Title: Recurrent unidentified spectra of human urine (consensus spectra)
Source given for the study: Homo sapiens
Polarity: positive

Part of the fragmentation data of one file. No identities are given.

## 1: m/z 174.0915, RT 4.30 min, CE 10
174.0916 100
174.1275 4
173.9969 1

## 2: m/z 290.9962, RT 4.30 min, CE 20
248.9743 100
290.9962 45
168.1021 40
266.9848 34
169.1056 17
266.9112 14
227.0341 11
186.0063 11
167.9957 8
229.0500 7
248.9013 6
230.9639 6
211.0029 6
229.0142 6
272.9864 5
227.0118 5
285.8824 4
238.9164 4
262.9900 4
273.1314 4
135.0078 4

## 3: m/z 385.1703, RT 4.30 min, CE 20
213.1236 100
70.0653 28
224.1033 20
270.1087 17
252.0982 13
385.1695 5
357.0142 4
178.2270 4

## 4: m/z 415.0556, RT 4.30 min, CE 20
218.9704 100
283.1403 50
281.0338 46
309.0290 43
327.0394 41
289.0393 17
299.0442 16
137.0462 10
253.0390 9
232.9974 9
263.0230 8
369.0504 6
260.9930 5
307.0495 5
214.9866 4
257.0337 4
186.9919 4
114.0663 4
344.9773 4

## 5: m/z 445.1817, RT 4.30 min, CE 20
445.1814 100
117.0845 30
118.0855 11
427.1710 8
152.0701 6
323.1601 4
270.0065 3
72.0803 3
227.9956 3
269.1130 3
386.0182 2
251.1022 2
385.0248 1
226.0009 1
306.0288 1

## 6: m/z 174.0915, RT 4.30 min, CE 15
174.0916 100
174.1274 4

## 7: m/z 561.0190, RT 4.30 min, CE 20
369.0114 100
387.0221 76
287.0217 44
137.0599 32
366.9782 28
253.0009 22
406.9579 21
327.0010 20
384.9882 16
265.0004 12
280.9950 12
173.0783 11
424.9689 10
405.0338 10
561.0215 8
351.0008 7
210.9898 7
367.0080 6
277.0002 6
251.0000 5
218.9692 5
307.0108 5
308.9891 4
246.9901 4
81.8745 4

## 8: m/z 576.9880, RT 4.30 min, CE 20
182.0806 100
417.0741 26
497.0309 25
165.0541 6
183.0840 6
316.0110 5
418.0768 4

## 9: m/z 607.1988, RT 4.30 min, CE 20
217.1048 100
178.2245 8
238.0713 5

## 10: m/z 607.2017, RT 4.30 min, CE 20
217.1052 100

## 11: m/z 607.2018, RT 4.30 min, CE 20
217.1051 100

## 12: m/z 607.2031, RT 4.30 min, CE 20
217.1051 100
178.2261 6

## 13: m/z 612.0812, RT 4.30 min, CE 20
394.0269 100
412.0375 74
388.9855 41
406.9961 41
290.9961 40
376.0166 40
552.0482 38
218.9700 34
436.0484 23
570.0584 21
272.9857 18
309.0065 13
344.9957 12
454.0602 12
326.9858 12
397.0245 8
219.9729 8
230.9634 8
601.2517 7
438.0538 7
274.0916 7
438.0905 7
370.9780 6
377.6838 6
268.9641 6
184.8074 6
317.7774 6
463.3830 6
270.3394 6
357.0691 6
264.9191 6
458.8084 5
559.8019 5
246.2362 5
60.0047 5
235.9116 5

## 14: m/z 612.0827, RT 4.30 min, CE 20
394.0271 100
412.0379 59
406.9961 46
388.9855 37
552.0483 36
376.0156 34
290.9960 32
397.0211 25
218.9701 18
570.0590 17
344.9955 15
309.0070 14
272.9855 13
436.0479 13
415.0309 11
248.9741 10
370.9752 8
454.0602 8
414.9520 7
415.9533 7
170.9968 7
326.9846 6
494.7061 6
219.9735 5
358.8056 5
449.0193 5
522.0287 5
230.9628 5
396.0256 5
337.9514 5
489.7130 5
257.2975 5
363.0072 5
104.9153 5
477.4760 5
164.0707 5

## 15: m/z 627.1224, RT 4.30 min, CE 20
495.0800 100
627.1216 36
363.0376 35
305.0859 8
151.0616 4

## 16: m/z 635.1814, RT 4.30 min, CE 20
305.0860 100
173.0433 11
353.0846 7

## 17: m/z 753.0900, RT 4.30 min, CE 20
579.0900 100
327.0327 19
492.0584 19
178.2253 14
309.0224 12
490.0427 10
483.0207 7
121.0018 4
153.8831 4

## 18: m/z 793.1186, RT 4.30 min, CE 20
487.0769 100
355.0346 50
619.1199 38
337.0229 26
469.0653 23
431.0648 23
378.9794 15
299.0232 13
407.0680 13
151.0615 6
730.0895 5
483.0814 5
372.0648 5
511.0214 5
435.0142 5
396.9904 5
640.0449 5
646.8089 5
765.0613 5
683.6931 5
52.9118 5
562.1816 4
103.8477 4
638.9518 4
592.7639 4
595.7895 4
383.7641 4
738.5365 4

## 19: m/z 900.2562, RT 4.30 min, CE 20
271.0748 100
447.1067 34
274.0918 10
182.0268 5
292.1032 5

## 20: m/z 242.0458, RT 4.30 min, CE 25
152.0313 100
195.0761 21
181.0604 11
108.0412 9
197.0917 5
135.0546 4

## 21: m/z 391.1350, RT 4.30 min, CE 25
137.0598 100
149.0235 26
262.0378 16
61.0396 15
215.0227 13
215.1108 12
178.2280 12
311.0499 12
216.0323 10
236.0945 9
214.1074 8
233.0327 7
201.1237 7
130.0498 6
345.1432 6
215.0911 5
282.0788 5
296.9343 5
217.0490 5
348.1389 5
86.0964 4
84.0443 4
198.2083 4
309.9510 4
91.9454 4

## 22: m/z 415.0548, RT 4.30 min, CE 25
281.0331 100
218.9697 68
263.0226 46
309.0281 39
327.0385 35
299.0434 28
289.0379 26
253.0377 19
235.0277 14
186.9910 13
137.0596 13
232.9968 10
214.9861 10
239.0229 10
291.0174 8
170.9961 8
137.0454 7
307.0491 6
158.9962 6
211.0272 6
265.0382 6
173.0915 5
221.0125 5
129.1021 5
271.0484 5
293.0325 5
239.0524 5
193.0170 5
229.0379 5
152.9860 5
239.0888 4
251.0075 4

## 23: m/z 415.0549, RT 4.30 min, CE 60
137.0597 100
162.9914 98
181.0019 36
144.9808 31
56.9649 31
211.0276 20
116.9859 19
134.9965 17
84.9597 17
98.9755 15
146.9964 9
229.0381 9
102.9702 7
232.0253 7
170.9965 7
189.0068 6
128.9859 6
281.0336 5
213.0431 5
70.0651 5
177.0068 5
122.0361 5

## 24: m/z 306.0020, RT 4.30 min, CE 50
181.0232 100
165.0283 28
209.0182 26
136.0752 14
162.0545 11
86.0958 9
96.0801 7
85.0278 7
91.0536 7
62.9810 7
226.0448 6
125.9352 6
98.0957 6
87.0992 5
119.0485 5
260.9804 5
182.0267 5
56.9641 4

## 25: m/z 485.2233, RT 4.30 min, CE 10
485.2227 100
286.1393 5
116.0703 3
427.6919 3
404.9815 2
437.2000 1
476.7202 1
288.9702 1
217.2228 1
211.7677 1
266.9590 1
231.8133 1
383.4498 1
322.0856 1
178.2135 1
185.0321 1
376.4588 1

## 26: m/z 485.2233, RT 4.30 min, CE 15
485.2221 100
286.1398 34
116.0708 19
427.6913 13
399.1801 12
476.2164 11
328.9497 7
309.0931 4
457.2142 4
343.1607 4
427.7644 4
428.1942 4
368.0588 4
423.1961 3
287.1423 3
92.1163 3
61.8978 3
83.0215 3
417.1550 3
398.9795 3
421.9948 3
90.8858 3
289.7223 2
239.1516 2
238.7366 2
157.9595 2
51.0044 2
130.9344 2
96.0678 2

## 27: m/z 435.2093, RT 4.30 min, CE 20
399.6907 100
435.2129 40
400.1916 33
185.0922 13
375.0055 9
393.0163 7
178.2264 7
157.0970 7
341.1696 5
86.0600 5

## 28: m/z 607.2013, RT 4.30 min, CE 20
217.1049 100
218.9702 4

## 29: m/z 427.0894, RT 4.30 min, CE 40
235.0143 100
253.0249 22
110.0715 10
209.0348 8
207.0193 7
209.9949 6
222.9915 5
225.0298 4

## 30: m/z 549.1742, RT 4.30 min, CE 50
173.0434 100
203.0790 9
267.0771 8
151.0616 6
222.9915 4

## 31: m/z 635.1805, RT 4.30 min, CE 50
173.0433 100
428.0980 5
577.7305 4
470.3521 4
531.4190 4
225.1333 4
153.0795 4
565.2941 4

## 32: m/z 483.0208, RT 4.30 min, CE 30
327.0328 100
309.0222 95
240.0006 24
258.0112 15
437.9996 13
282.0114 11
310.0063 7
291.9958 5
264.0007 4

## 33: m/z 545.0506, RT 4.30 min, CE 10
465.0934 100
284.0193 56
466.0965 14
204.0624 7
385.1365 5

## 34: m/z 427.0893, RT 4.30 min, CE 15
367.0566 100
385.0672 51
235.0141 46
253.0247 10
253.9851 6
269.2121 5
386.0281 4
208.9898 4

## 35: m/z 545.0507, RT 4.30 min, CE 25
284.0194 100
204.0624 21
285.0227 6

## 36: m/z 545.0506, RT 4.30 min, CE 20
284.0194 100
204.0624 14
285.0227 6

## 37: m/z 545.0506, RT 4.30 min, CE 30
284.0194 100
204.0625 46
285.0228 6
182.0805 5

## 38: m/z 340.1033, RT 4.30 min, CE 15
340.1031 100
164.0709 54
323.1064 3

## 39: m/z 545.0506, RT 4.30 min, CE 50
204.0625 100
187.0359 54
136.0750 13
158.0570 10
284.0196 10
165.0539 9
205.0660 6
238.0139 4

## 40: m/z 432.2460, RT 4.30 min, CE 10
432.2457 100
388.1805 1
387.0224 1
301.1508 1
